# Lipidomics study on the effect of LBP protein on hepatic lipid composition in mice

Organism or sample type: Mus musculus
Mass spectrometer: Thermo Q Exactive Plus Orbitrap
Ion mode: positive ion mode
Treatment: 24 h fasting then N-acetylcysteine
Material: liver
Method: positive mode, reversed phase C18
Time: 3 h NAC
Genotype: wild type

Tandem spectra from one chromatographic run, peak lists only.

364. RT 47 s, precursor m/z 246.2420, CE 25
168.063=4
246.242=100

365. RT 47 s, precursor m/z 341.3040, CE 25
80.948=22
95.085=36
119.085=22
178.957=23
301.237=74
341.303=100

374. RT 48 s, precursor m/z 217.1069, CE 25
80.948=6
89.060=8
107.086=3
111.044=26
129.054=8
133.100=3
143.070=4
153.194=3
155.070=52
173.081=63
199.095=7
217.105=100

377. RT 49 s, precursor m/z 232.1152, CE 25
173.079=3
232.114=100

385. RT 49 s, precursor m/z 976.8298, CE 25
88.112=90
240.758=92
471.975=100

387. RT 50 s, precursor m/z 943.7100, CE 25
88.112=21
180.067=20
301.206=19
301.237=38
654.227=20
943.719=100

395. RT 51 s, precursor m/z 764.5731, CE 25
95.086=4
102.128=100
104.992=4
109.101=3
144.909=3
145.917=4
191.031=3
301.226=15
397.407=4
491.372=11
575.504=4
623.497=14

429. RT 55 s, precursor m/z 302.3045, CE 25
88.048=3
95.005=3
144.905=4
302.304=100

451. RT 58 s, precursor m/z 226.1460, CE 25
183.091=2
184.095=1
211.122=46
226.146=100

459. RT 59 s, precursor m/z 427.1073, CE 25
159.027=100
291.069=69

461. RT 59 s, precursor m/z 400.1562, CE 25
90.055=8
132.077=100
148.004=12
149.999=4
301.231=3

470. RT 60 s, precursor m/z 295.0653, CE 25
103.075=6
159.027=100
169.985=19
277.147=3
277.215=2

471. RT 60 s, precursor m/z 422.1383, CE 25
136.048=67
140.068=3
154.058=100
156.102=2
156.119=3
159.027=10
169.986=13
171.980=5
291.069=8
292.024=2
367.444=3
394.172=2

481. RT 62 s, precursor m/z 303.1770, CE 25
156.042=1
303.177=100

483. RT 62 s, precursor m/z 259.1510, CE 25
86.097=1
104.107=1
122.924=1
146.118=1
226.761=1
241.056=1
242.116=1
259.151=100

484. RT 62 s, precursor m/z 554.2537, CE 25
87.038=2
98.911=3
140.068=6
163.977=31
184.072=6
185.960=4
283.998=3
301.227=9
344.699=3
411.228=22
429.239=40
500.222=32
518.232=52
536.243=58
550.863=3
554.250=100

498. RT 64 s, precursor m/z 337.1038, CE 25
95.086=13
125.021=14
143.088=12
164.074=20
184.095=26
185.097=35
186.105=13
205.130=12
209.133=15
233.814=13
277.979=12
319.239=23
337.104=100

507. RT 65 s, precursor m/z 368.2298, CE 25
101.060=31
169.985=29
265.167=98
308.173=100
311.161=26

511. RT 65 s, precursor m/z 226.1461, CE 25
167.068=1
183.091=3
184.095=2
211.122=43
226.145=100

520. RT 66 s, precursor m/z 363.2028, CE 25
75.888=6
116.053=7
118.086=7
176.040=9
188.201=5
210.049=6
363.205=100

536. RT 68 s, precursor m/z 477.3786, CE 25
102.128=100

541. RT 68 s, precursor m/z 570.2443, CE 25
89.060=5
108.115=2
113.107=3
133.086=7
156.042=100
156.149=3
177.112=2
184.073=2
301.225=4
371.228=3

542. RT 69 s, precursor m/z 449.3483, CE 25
77.998=17
376.258=100
449.343=38

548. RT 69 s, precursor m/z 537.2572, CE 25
104.107=2
119.085=100
123.055=54
135.080=24
147.065=4
162.148=3
184.073=7
281.137=4
415.211=4

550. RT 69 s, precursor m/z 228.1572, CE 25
95.086=4
109.101=3
175.148=4
184.099=25
185.102=100
186.110=9
213.129=8
228.155=34

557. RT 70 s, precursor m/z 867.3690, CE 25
453.166=100

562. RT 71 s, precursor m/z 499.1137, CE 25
84.912=100
463.269=2
499.113=11

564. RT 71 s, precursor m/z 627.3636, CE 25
153.102=7
195.148=2
213.159=100

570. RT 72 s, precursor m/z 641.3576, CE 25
184.099=56
185.107=6
227.154=100
301.237=2

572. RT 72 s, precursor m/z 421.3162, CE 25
376.258=100
394.270=3
421.314=4

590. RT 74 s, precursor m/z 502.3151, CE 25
88.112=100
119.085=4

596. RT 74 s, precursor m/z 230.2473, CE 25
212.237=3
230.247=100

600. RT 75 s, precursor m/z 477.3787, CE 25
102.128=100

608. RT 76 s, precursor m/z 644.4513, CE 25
230.247=100

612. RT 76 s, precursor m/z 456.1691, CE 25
114.038=1
286.199=1
301.218=1
442.344=1
456.169=100

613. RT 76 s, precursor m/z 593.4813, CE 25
88.022=1
116.053=2
327.008=1
329.004=6
593.482=100

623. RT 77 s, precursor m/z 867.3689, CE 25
453.166=100

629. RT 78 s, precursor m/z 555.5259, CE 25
256.263=12
281.263=5
282.259=100
555.526=75

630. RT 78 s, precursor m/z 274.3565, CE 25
88.076=40
106.086=70
256.263=100

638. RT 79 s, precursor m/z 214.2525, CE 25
95.086=1
214.252=100

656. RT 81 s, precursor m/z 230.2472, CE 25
212.237=3
230.247=100

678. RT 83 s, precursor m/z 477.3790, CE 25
102.128=100

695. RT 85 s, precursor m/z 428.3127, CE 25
84.948=1
85.029=3
110.934=1
116.053=5
144.896=1
146.906=1
172.115=7
228.790=2
297.017=1
301.234=1
372.155=3
428.314=100

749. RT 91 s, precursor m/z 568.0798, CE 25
86.097=4
104.107=6
184.073=100

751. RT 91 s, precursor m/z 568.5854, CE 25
86.097=5
104.107=6
125.000=2
184.073=100

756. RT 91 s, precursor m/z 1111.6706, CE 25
86.097=3
104.107=4
184.073=100
544.338=11
568.338=13

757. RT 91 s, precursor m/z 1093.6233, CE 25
86.097=3
104.107=5
184.073=100
550.328=4
568.338=27

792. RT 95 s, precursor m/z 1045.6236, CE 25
86.097=2
184.073=100
502.328=3
520.339=24

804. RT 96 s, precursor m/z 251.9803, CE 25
116.053=5
148.025=6
177.974=4
210.954=3
228.965=100
251.980=17

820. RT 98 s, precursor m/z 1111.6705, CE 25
86.097=4
104.107=12
184.073=100
526.328=2
544.338=15
550.328=3
568.338=17
1111.671=2

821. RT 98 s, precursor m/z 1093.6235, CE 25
86.097=3
104.107=14
184.073=100
550.329=6
568.338=39

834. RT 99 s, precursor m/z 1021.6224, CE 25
86.097=2
104.107=16
184.073=100
494.320=2
495.328=3
502.329=6
520.339=41
544.339=5

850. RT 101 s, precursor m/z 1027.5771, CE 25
81.070=2
91.055=3
93.070=2
104.107=4
105.070=2
119.086=2
131.086=2
133.101=2
184.073=13
203.179=4
216.062=2
269.226=2
361.272=63
385.273=100
502.291=6
508.275=4
520.337=2
526.292=10

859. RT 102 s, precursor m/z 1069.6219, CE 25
86.097=4
104.107=18
184.073=100
483.246=3
484.251=2
526.329=4
542.322=3
543.324=3
544.338=30
568.339=12

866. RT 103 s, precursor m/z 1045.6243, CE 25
86.097=3
104.107=26
184.073=100
502.329=8
520.339=66
544.338=6
568.338=4

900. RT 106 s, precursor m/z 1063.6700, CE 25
86.097=5
104.107=35
184.073=100
483.247=4
484.251=4
485.254=2
494.321=2
502.328=4
520.339=29
526.327=3
542.321=4
543.325=4
544.337=26
1063.666=5

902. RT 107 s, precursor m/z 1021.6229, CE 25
86.097=4
104.107=34
184.073=100
484.251=2
496.338=3
502.327=7
520.338=55
542.321=2
543.325=3
544.338=14

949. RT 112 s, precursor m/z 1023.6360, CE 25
86.097=4
104.107=17
146.981=2
184.073=100
496.338=20
504.337=4
518.319=2
520.338=8
546.351=6

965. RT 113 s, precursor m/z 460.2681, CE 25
119.085=100
129.054=4
133.065=3
135.080=29
146.981=12
147.065=4
226.807=3
281.138=4
314.277=8
415.210=8

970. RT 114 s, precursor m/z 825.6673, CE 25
86.096=3
104.107=39
184.073=100
478.328=11
496.338=73

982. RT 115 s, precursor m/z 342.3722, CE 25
85.029=7
86.032=1
342.372=100

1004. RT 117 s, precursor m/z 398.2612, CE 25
85.029=100
116.053=6
119.060=3
144.102=4
149.023=2
166.068=20
172.115=10
175.122=3
227.063=6
231.185=61
237.221=16
255.231=10
269.110=40
339.252=32
356.212=2
398.262=19

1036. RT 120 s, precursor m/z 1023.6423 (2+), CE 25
86.097=5
104.107=100
105.110=3
184.073=32
301.206=2
478.328=9
496.339=83
497.342=5
498.344=3
510.353=4
515.314=2
522.353=3
528.318=3
775.984=6
776.488=3
952.539=2
1023.652=13
1447.860=2

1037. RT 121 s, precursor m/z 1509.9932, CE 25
86.097=9
104.107=100
105.111=6
146.981=3
459.247=55
460.250=21
510.354=4
511.360=2
518.321=96
519.324=47
1013.653=14
1014.657=26
1510.001=2

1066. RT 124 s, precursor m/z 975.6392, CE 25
86.097=3
104.107=61
184.073=95
478.328=4
496.339=27
504.344=15
522.354=100

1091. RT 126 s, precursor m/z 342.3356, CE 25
85.029=4
283.262=100
342.335=50

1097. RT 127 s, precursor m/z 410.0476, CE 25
88.022=2
116.053=15
128.143=4
155.010=1
172.115=7
206.968=2
224.978=5
281.040=1
291.050=1
300.116=1
301.123=1
301.237=1
322.310=2
346.104=1
376.060=3
377.067=6
393.383=2
410.047=100

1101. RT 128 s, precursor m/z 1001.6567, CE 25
86.097=4
104.107=55
184.073=69
480.344=27
504.343=15
522.354=100

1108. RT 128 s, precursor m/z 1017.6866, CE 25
86.097=5
104.107=85
184.073=100
258.110=2
478.328=14
496.339=88
504.344=12
522.354=86
1017.686=14

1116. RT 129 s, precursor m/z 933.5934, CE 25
104.107=7
155.010=5
184.073=2
198.052=2
216.062=5
227.052=3
265.253=4
282.278=4
308.295=5
313.273=75
339.288=100
393.240=8
419.254=8
436.281=20
454.292=32
462.297=24
480.307=27

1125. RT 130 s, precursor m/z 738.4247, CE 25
102.128=100

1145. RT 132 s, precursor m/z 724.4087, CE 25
88.112=100

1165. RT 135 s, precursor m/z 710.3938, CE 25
95.095=33
117.055=38
129.138=30
177.796=34
184.072=100
185.813=38
240.225=35
285.308=36
301.214=96
377.763=41
549.862=40
577.520=35
609.394=37
641.899=36

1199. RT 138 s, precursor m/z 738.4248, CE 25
102.128=100
